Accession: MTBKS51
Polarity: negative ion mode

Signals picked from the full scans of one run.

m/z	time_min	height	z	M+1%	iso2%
135.899	10.67	7.1e0	-	-	-
171.876	10.69	4.7e0	-	-	-
144.926	10.70	3.9e1	-	-	-
118.927	10.70	1.4e1	-	-	-
122.899	10.70	5.1e0	-	-	-
134.994	10.71	1.7e1	-	-	-
273.804	10.71	8.1e0	-	-	-
216.854	10.73	1.9e1	-	-	-
135.903	10.73	1.0e1	-	-	-
173.873	10.74	2.2e1	-	-	-
125.876	10.74	1.0e1	-	-	-
172.869	10.75	1.7e1	-	-	-
146.940	10.76	1.6e1	-	-	-
113.931	10.76	6.6e0	-	-	-
184.875	10.76	5.1e0	-	-	-
485.295	10.76	8.1e0	-	-	-
272.799	10.77	1.4e1	-	-	-
113.935	10.79	4.1e0	-	-	-
216.863	10.81	1.2e1	-	-	-
297.160	10.81	7.1e0	-	-	-
265.161	10.81	4.1e0	-	-	-
144.927	10.82	3.7e1	-	-	-
102.951	10.82	4.4e1	-	-	-
206.974	10.82	2.2e1	-	-	-
218.879	10.82	1.4e1	-	-	-
217.867	10.83	1.2e1	-	-	-
162.981	10.83	1.1e1	-	-	-
136.898	10.83	1.1e1	-	-	-
183.861	10.83	6.1e0	-	-	-
379.787	10.83	5.1e0	-	-	-
262.866	10.84	1.2e1	-	-	-
263.872	10.84	5.1e0	-	-	-
134.988	10.85	9.1e0	-	-	-
134.898	10.86	2.4e1	-	-	-
129.934	10.86	5.1e0	-	-	-
198.863	10.87	8.1e0	-	-	-
172.875	10.87	1.9e1	-	-	-
183.014	10.87	1.2e1	-	-	-
113.924	10.88	6.1e0	-	-	-
104.928	10.89	4.1e0	-	-	-
183.020	10.91	1.6e1	-	-	-
135.900	10.91	1.0e1	-	-	-
123.907	10.91	5.1e0	-	-	-
206.979	10.92	2.6e1	-	-	-
114.936	10.92	2.2e1	-	-	-
339.190	10.92	4.4e0	-	-	-
418.970	10.93	3.0e1	-	-	-
173.878	10.93	2.5e1	-	-	-
118.996	10.93	1.2e1	-	-	-
287.775	10.93	6.1e0	-	-	-
189.875	10.94	7.1e0	-	-	-
128.928	10.94	6.1e0	-	-	-
146.941	10.95	2.2e1	-	-	-
145.929	10.95	1.8e1	-	-	-
134.992	10.96	9.7e0	-	-	-
262.860	10.96	6.6e0	-	-	-
457.810	10.96	4.1e0	-	-	-
101.936	10.97	1.5e1	-	-	-
190.933	10.98	1.0e1	-	-	-
297.152	10.98	1.2e1	-	-	-
126.934	10.98	1.1e1	-	-	-
137.011	10.99	3.9e1	-	-	-
178.984	10.99	1.3e1	-	-	-
173.873	11.00	2.6e1	-	-	-
199.859	11.00	1.9e1	-	-	-
125.876	11.01	1.3e1	-	-	-
113.933	11.01	1.1e1	-	-	-
112.989	11.02	9.1e0	-	-	-
206.975	11.04	2.5e1	-	-	-
118.992	11.06	6.8e0	-	-	-
112.987	11.07	1.3e1	-	-	-
368.982	11.07	5.1e0	-	-	-
199.856	11.08	2.1e1	-	-	-
173.877	11.09	1.8e1	-	-	-
136.893	11.09	6.1e0	-	-	-
173.872	11.12	1.5e1	-	-	-
135.906	11.12	9.1e0	-	-	-
187.856	11.13	1.6e1	-	-	-
172.872	11.13	1.4e1	-	-	-
110.951	11.13	5.1e0	-	-	-
144.925	11.15	4.2e1	-	-	-
117.931	11.15	4.0e1	-	-	-
112.983	11.15	1.0e1	-	-	-
101.935	11.17	1.5e1	-	-	-
118.994	11.17	1.4e1	-	-	-
127.932	11.17	8.6e0	-	-	-
114.940	11.18	2.3e1	-	-	-
206.980	11.18	2.1e1	-	-	-
137.012	11.19	4.1e1	-	-	-
103.926	11.19	9.1e0	-	-	-
136.896	11.20	1.0e1	-	-	-
135.902	11.20	1.0e1	-	-	-
102.951	11.20	3.4e1	-	-	-
173.931	11.20	6.1e0	-	-	-
146.942	11.21	1.9e1	-	-	-
127.875	11.22	7.1e0	-	-	-
145.934	11.23	2.2e1	-	-	-
118.932	11.23	1.4e1	-	-	-
113.934	11.23	7.6e0	-	-	-
134.988	11.24	1.3e1	-	-	-
145.938	11.25	1.6e1	-	-	-
135.898	11.25	1.2e1	-	-	-
297.155	11.26	1.9e1	-	-	-
125.876	11.26	8.1e0	-	-	-
418.985	11.26	5.1e0	-	-	-
272.793	11.26	1.5e1	-	-	-
147.890	11.27	5.1e0	-	-	-
206.979	11.28	2.2e1	-	-	-
134.994	11.29	8.1e0	-	-	-
103.923	11.30	1.4e1	-	-	-
378.779	11.30	9.1e0	-	-	-
101.936	11.31	1.8e1	-	-	-
127.872	11.31	9.2e0	-	-	-
145.934	11.32	1.8e1	-	-	-
101.939	11.32	1.8e1	-	-	-
112.985	11.33	1.1e1	-	-	-
118.993	11.33	9.8e0	-	-	-
154.945	11.33	7.0e0	-	-	-
199.855	11.35	1.9e1	-	-	-
126.939	11.36	7.1e0	-	-	-
288.803	11.36	5.1e0	-	-	-
339.205	11.37	5.1e0	-	-	-
218.872	11.37	1.2e1	-	-	-
265.150	11.38	2.0e1	-	-	-
146.943	11.39	2.0e1	-	-	-
183.014	11.39	1.4e1	-	-	-
272.790	11.40	2.0e1	-	-	-
162.985	11.40	1.2e1	-	-	-
176.867	11.40	7.1e0	-	-	-
172.866	11.41	1.6e1	-	-	-
299.088	11.42	5.1e0	-	-	-
183.018	11.42	1.4e1	-	-	-
288.783	11.42	6.1e0	-	-	-
173.875	11.43	2.0e1	-	-	-
232.826	11.43	5.1e0	-	-	-
297.157	11.44	2.5e1	-	-	-
134.994	11.44	1.4e1	-	-	-
162.982	11.44	1.3e1	-	-	-
476.189	11.45	6.1e0	-	-	-
265.152	11.46	5.0e1	-	-	-
114.939	11.46	1.5e1	-	-	-
197.861	11.46	5.1e0	-	-	-
206.975	11.47	1.8e1	-	-	-
178.980	11.47	1.1e1	-	-	-
135.903	11.48	9.1e0	-	-	-
201.861	11.48	8.8e0	-	-	-
405.285	11.48	8.1e0	-	-	-
272.795	11.48	1.4e1	-	-	-
187.861	11.48	9.8e0	-	-	-
117.930	11.51	4.6e1	-	-	-
146.942	11.51	1.7e1	-	-	-
378.785	11.51	7.1e0	-	-	-
103.920	11.52	1.0e1	-	-	-
104.931	11.53	4.1e0	-	-	-
172.866	11.54	1.6e1	-	-	-
101.934	11.54	1.5e1	-	-	-
112.990	11.54	1.3e1	-	-	-
207.844	11.55	6.1e0	-	-	-
183.011	11.56	1.7e1	-	-	-
136.896	11.56	9.1e0	-	-	-
113.927	11.56	5.7e0	-	-	-
134.896	11.57	2.6e1	-	-	-
127.935	11.58	8.1e0	-	-	-
173.878	11.59	2.1e1	-	-	-
102.951	11.60	2.9e1	-	-	-
174.868	11.60	1.7e1	-	-	-
126.935	11.60	9.1e0	-	-	-
486.290	11.60	6.1e0	-	-	-
125.931	11.62	3.9e1	-	-	-
101.942	11.62	1.8e1	-	-	-
118.994	11.62	8.1e0	-	-	-
137.010	11.63	4.0e1	-	-	-
178.986	11.64	1.1e1	-	-	-
187.986	11.64	7.1e0	-	-	-
127.877	11.64	6.1e0	-	-	-
128.928	11.64	5.1e0	-	-	-
265.152	11.64	4.5e1	-	-	-
113.932	11.65	8.1e0	-	-	-
172.876	11.65	7.1e0	-	-	-
114.936	11.66	1.7e1	-	-	-
176.864	11.66	8.1e0	-	-	-
299.074	11.66	5.1e0	-	-	-
102.947	11.67	2.3e1	-	-	-
200.866	11.67	1.8e1	-	-	-
273.804	11.67	7.1e0	-	-	-
101.931	11.69	1.7e1	-	-	-
110.945	11.69	5.1e0	-	-	-
134.993	11.70	1.3e1	-	-	-
172.868	11.70	1.6e1	-	-	-
112.986	11.70	9.1e0	-	-	-
126.938	11.70	8.1e0	-	-	-
144.926	11.71	4.2e1	-	-	-
199.854	11.71	2.0e1	-	-	-
145.934	11.71	1.9e1	-	-	-
173.874	11.71	1.7e1	-	-	-
117.933	11.72	3.9e1	-	-	-
136.898	11.72	1.3e1	-	-	-
102.956	11.74	1.9e1	-	-	-
352.845	11.74	6.1e0	-	-	-
378.767	11.74	6.1e0	-	-	-
